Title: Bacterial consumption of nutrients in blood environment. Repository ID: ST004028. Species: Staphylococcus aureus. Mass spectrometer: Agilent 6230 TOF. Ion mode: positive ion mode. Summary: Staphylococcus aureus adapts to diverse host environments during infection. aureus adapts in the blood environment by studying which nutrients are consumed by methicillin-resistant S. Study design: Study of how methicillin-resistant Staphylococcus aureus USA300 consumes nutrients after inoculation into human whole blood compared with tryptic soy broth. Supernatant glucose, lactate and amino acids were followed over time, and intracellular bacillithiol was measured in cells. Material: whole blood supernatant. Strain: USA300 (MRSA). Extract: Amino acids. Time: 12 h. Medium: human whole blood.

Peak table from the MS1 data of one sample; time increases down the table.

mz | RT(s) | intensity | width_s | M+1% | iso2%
159.074 | 946 | 6.4e3 | 9 | - | -
203.062 | 947 | 1.9e4 | 46 | - | -
294.014 | 947 | 1.5e4 | 106 | - | -
235.082 | 947 | 1.2e4 | 32 | - | -
285.092 | 947 | 1.1e4 | 12 | - | -
176.042 | 947 | 1.0e4 | 105 | - | -
276.082 | 947 | 8.5e3 | 76 | - | -
199.023 | 948 | 3.0e4 | 9 | - | -
76.032 | 948 | 1.8e4 | 13 | - | -
149.579 | 948 | 1.2e4 | 90 | - | -
305.116 | 948 | 1.1e4 | 8 | - | -
104.059 | 948 | 8.4e3 | 45 | - | -
321.026 | 948 | 7.8e3 | 21 | - | -
154.072 | 948 | 6.9e3 | 16 | - | -
362.004 | 948 | 6.4e3 | 32 | - | -
205.051 | 949 | 1.3e4 | 7 | - | -
188.058 | 949 | 1.2e4 | 79 | - | -
319.141 | 949 | 8.6e3 | 24 | - | -
76.037 | 950 | 1.7e4 | 19 | - | -
322.184 | 950 | 1.6e4 | 26 | - | -
302.971 | 950 | 1.1e4 | 76 | - | -
232.106 | 950 | 1.0e4 | 10 | - | -
62.025 | 950 | 8.1e3 | 209 | - | -
277.099 | 950 | 7.8e3 | 6 | - | -
249.090 | 951 | 1.1e4 | 18 | - | -
222.105 | 951 | 1.1e4 | 7 | - | -
287.085 | 951 | 9.2e3 | 8 | - | -
113.048 | 951 | 9.0e3 | 129 | - | -
276.086 | 951 | 7.9e3 | 10 | - | -
133.560 | 951 | 7.7e3 | 62 | - | -
192.098 | 951 | 7.6e3 | 20 | - | -
199.017 | 952 | 3.0e4 | 50 | - | -
175.026 | 952 | 1.2e4 | 4 | - | -
272.097 | 952 | 1.1e4 | 187 | - | -
192.058 | 952 | 9.8e3 | 27 | - | -
147.006 | 952 | 6.6e3 | 26 | - | -
205.053 | 953 | 1.3e4 | 37 | - | -
305.112 | 953 | 1.2e4 | 24 | - | -
252.989 | 953 | 1.1e4 | 13 | - | -
74.528 | 953 | 1.1e4 | 140 | - | -
204.033 | 953 | 7.4e3 | 11 | - | -
345.016 | 953 | 7.0e3 | 66 | - | -
219.137 | 953 | 6.4e3 | 10 | - | -
182.995 | 954 | 1.1e4 | 7 | - | -
170.073 | 954 | 1.1e4 | 14 | - | -
233.056 | 955 | 1.8e4 | 22 | - | -
273.075 | 955 | 1.1e4 | 10 | - | -
412.968 | 955 | 6.4e3 | 23 | - | -
203.058 | 956 | 1.7e4 | 8 | - | -
321.030 | 956 | 8.0e3 | 14 | - | -
399.246 | 956 | 7.7e3 | 108 | - | -
316.979 | 956 | 6.5e3 | 12 | - | -
270.109 | 957 | 1.3e4 | 70 | - | -
237.100 | 958 | 1.3e4 | 18 | - | -
291.095 | 958 | 1.2e4 | 157 | - | -
74.525 | 960 | 9.2e3 | 12 | - | -
241.099 | 961 | 3.6e4 | 8 | - | -
134.085 | 961 | 2.1e4 | 217 | - | -
337.055 | 961 | 1.1e4 | 77 | - | -
277.097 | 961 | 7.8e3 | 23 | - | -
189.060 | 961 | 7.1e3 | 26 | - | -
175.030 | 962 | 1.1e4 | 11 | - | -
200.007 | 963 | 1.6e4 | 18 | - | -
200.049 | 963 | 1.2e4 | 18 | - | -
314.000 | 963 | 9.5e3 | 23 | - | -
315.031 | 963 | 8.6e3 | 9 | - | -
172.032 | 964 | 9.9e3 | 10 | - | -
279.090 | 965 | 1.3e4 | 75 | - | -
235.129 | 966 | 8.2e3 | 9 | - | -
219.132 | 966 | 8.1e3 | 9 | - | -
246.061 | 967 | 2.2e4 | 121 | - | -
337.051 | 967 | 1.1e4 | 11 | - | -
315.026 | 967 | 8.9e3 | 14 | - | -
154.071 | 967 | 7.2e3 | 106 | - | -
271.104 | 968 | 1.9e4 | 15 | - | -
209.184 | 968 | 6.8e3 | 17 | - | -
276.993 | 968 | 6.7e3 | 6 | - | -
182.104 | 970 | 2.2e4 | 20 | - | -
223.089 | 970 | 1.2e4 | 11 | - | -
204.026 | 970 | 7.8e3 | 34 | - | -
192.100 | 970 | 7.0e3 | 10 | - | -
219.138 | 971 | 7.2e3 | 14 | - | -
76.039 | 972 | 1.6e4 | 11 | - | -
84.995 | 972 | 1.1e4 | 19 | - | -
200.019 | 973 | 1.6e4 | 8 | - | -
251.110 | 973 | 8.5e3 | 20 | - | -
104.061 | 973 | 7.0e3 | 25 | - | -
285.099 | 975 | 1.0e4 | 17 | - | -
321.023 | 975 | 7.1e3 | 10 | - | -
307.117 | 976 | 1.3e4 | 20 | - | -
182.101 | 977 | 2.2e4 | 10 | - | -
293.107 | 977 | 2.0e4 | 133 | - | -
315.032 | 977 | 8.9e3 | 11 | - | -
113.044 | 977 | 8.4e3 | 7 | - | -
192.103 | 977 | 7.0e3 | 7 | - | -
218.151 | 977 | 6.5e3 | 34 | - | -
322.183 | 978 | 1.6e4 | 11 | - | -
142.070 | 978 | 9.9e3 | 30 | - | -
322.241 | 978 | 7.5e3 | 14 | - | -
219.057 | 979 | 8.8e3 | 46 | - | -
277.101 | 979 | 8.5e3 | 11 | - | -
188.058 | 980 | 1.5e4 | 45 | - | -
209.184 | 980 | 6.8e3 | 22 | - | -
149.577 | 981 | 1.1e4 | 6 | - | -
252.992 | 981 | 8.2e3 | 16 | - | -
189.057 | 981 | 7.5e3 | 16 | - | -
235.164 | 981 | 6.8e3 | 39 | - | -
507.222 | 981 | 6.4e3 | 223 | - | -
262.084 | 982 | 1.2e4 | 17 | - | -
352.957 | 983 | 7.4e3 | 72 | - | -
252.995 | 983 | 7.1e3 | 11 | - | -
241.094 | 984 | 3.4e4 | 16 | - | -
203.061 | 985 | 1.9e4 | 28 | - | -
113.045 | 986 | 7.8e3 | 11 | - | -
104.101 | 987 | 1.5e4 | 8 | - | -
171.077 | 987 | 1.0e4 | 29 | - | -
115.080 | 988 | 1.4e4 | 44 | - | -
291.097 | 988 | 1.0e4 | 16 | - | -
251.108 | 988 | 9.5e3 | 13 | - | -
199.076 | 988 | 9.5e3 | 9 | - | -
319.136 | 988 | 8.6e3 | 63 | - | -
216.072 | 988 | 7.2e3 | 7 | - | -
182.104 | 989 | 2.3e4 | 19 | - | -
237.102 | 989 | 1.3e4 | 17 | - | -
192.057 | 989 | 9.7e3 | 19 | - | -
104.105 | 990 | 1.6e4 | 35 | - | -
178.127 | 990 | 7.8e3 | 19 | - | -
127.045 | 991 | 3.0e4 | 7 | - | -
219.053 | 991 | 7.2e3 | 7 | - | -
276.992 | 991 | 6.6e3 | 10 | - | -
165.007 | 991 | 6.3e3 | 11 | - | -
232.102 | 992 | 9.9e3 | 15 | - | -
362.977 | 992 | 6.8e3 | 11 | - | -
249.087 | 993 | 9.9e3 | 18 | - | -
77.508 | 993 | 7.5e3 | 418 | - | -
212.099 | 993 | 7.1e3 | 17 | - | -
204.022 | 994 | 8.7e3 | 6 | - | -
307.120 | 995 | 1.1e4 | 33 | - | -
273.081 | 995 | 9.0e3 | 12 | - | -
69.983 | 995 | 6.9e3 | 65 | - | -
224.107 | 996 | 7.3e3 | 16 | - | -
270.111 | 997 | 1.3e4 | 13 | - | -
56.972 | 997 | 9.4e3 | 13 | - | -
241.091 | 999 | 3.3e4 | 21 | - | -
322.188 | 999 | 1.7e4 | 25 | - | -
321.028 | 999 | 8.4e3 | 62 | - | -
520.344 | 1000 | 7.5e3 | 198 | - | -
228.097 | 1001 | 2.5e4 | 65 | - | -
237.106 | 1001 | 1.5e4 | 35 | - | -
248.084 | 1001 | 1.3e4 | 90 | - | -
178.124 | 1001 | 8.7e3 | 9 | - | -
293.041 | 1002 | 6.4e3 | 24 | - | -
262.087 | 1003 | 1.2e4 | 24 | - | -
216.075 | 1003 | 8.3e3 | 40 | - | -
189.060 | 1003 | 7.4e3 | 13 | - | -
221.067 | 1004 | 1.2e4 | 37 | - | -
362.979 | 1004 | 7.4e3 | 32 | - | -
189.065 | 1004 | 6.8e3 | 12 | - | -
322.184 | 1005 | 1.7e4 | 19 | - | -
76.037 | 1005 | 1.5e4 | 28 | - | -
287.091 | 1005 | 1.5e4 | 134 | - | -
273.083 | 1005 | 8.1e3 | 7 | - | -
276.084 | 1007 | 9.2e3 | 59 | - | -
104.061 | 1007 | 6.6e3 | 22 | - | -
199.079 | 1008 | 9.0e3 | 16 | - | -
113.049 | 1008 | 7.6e3 | 15 | - | -
254.106 | 1008 | 6.5e3 | 9 | - | -
112.552 | 1009 | 1.2e4 | 46 | - | -
311.146 | 1010 | 7.4e3 | 41 | - | -
115.080 | 1011 | 1.2e4 | 25 | - | -
191.059 | 1011 | 7.0e3 | 10 | - | -
104.105 | 1012 | 1.6e4 | 66 | - | -
200.050 | 1012 | 1.2e4 | 54 | - | -
232.104 | 1012 | 1.1e4 | 15 | - | -
142.071 | 1012 | 8.4e3 | 9 | - | -
165.007 | 1012 | 6.6e3 | 53 | - | -
249.090 | 1013 | 1.0e4 | 8 | - | -
224.102 | 1013 | 6.7e3 | 6 | - | -
127.031 | 1014 | 3.3e4 | 25 | - | -
262.084 | 1014 | 1.2e4 | 29 | - | -
273.077 | 1014 | 1.0e4 | 6 | - | -
199.128 | 1014 | 8.3e3 | 102 | - | -
178.124 | 1014 | 8.0e3 | 8 | - | -
294.019 | 1014 | 7.4e3 | 15 | - | -
285.104 | 1015 | 1.2e4 | 46 | - | -
251.107 | 1015 | 1.0e4 | 14 | - | -
236.088 | 1015 | 6.9e3 | 10 | - | -
277.183 | 1015 | 6.3e3 | 9 | - | -
159.007 | 1017 | 1.9e4 | 64 | - | -
223.097 | 1017 | 1.6e4 | 26 | - | -
199.082 | 1017 | 9.9e3 | 16 | - | -
321.025 | 1017 | 6.9e3 | 11 | - | -
224.105 | 1017 | 6.5e3 | 8 | - | -
127.068 | 1018 | 2.8e4 | 25 | - | -
270.111 | 1018 | 1.4e4 | 50 | - | -
279.094 | 1018 | 1.1e4 | 7 | - | -
322.243 | 1018 | 8.0e3 | 6 | - | -
182.105 | 1019 | 2.3e4 | 11 | - | -
219.126 | 1019 | 6.7e3 | 10 | - | -
115.046 | 1020 | 2.9e4 | 24 | - | -
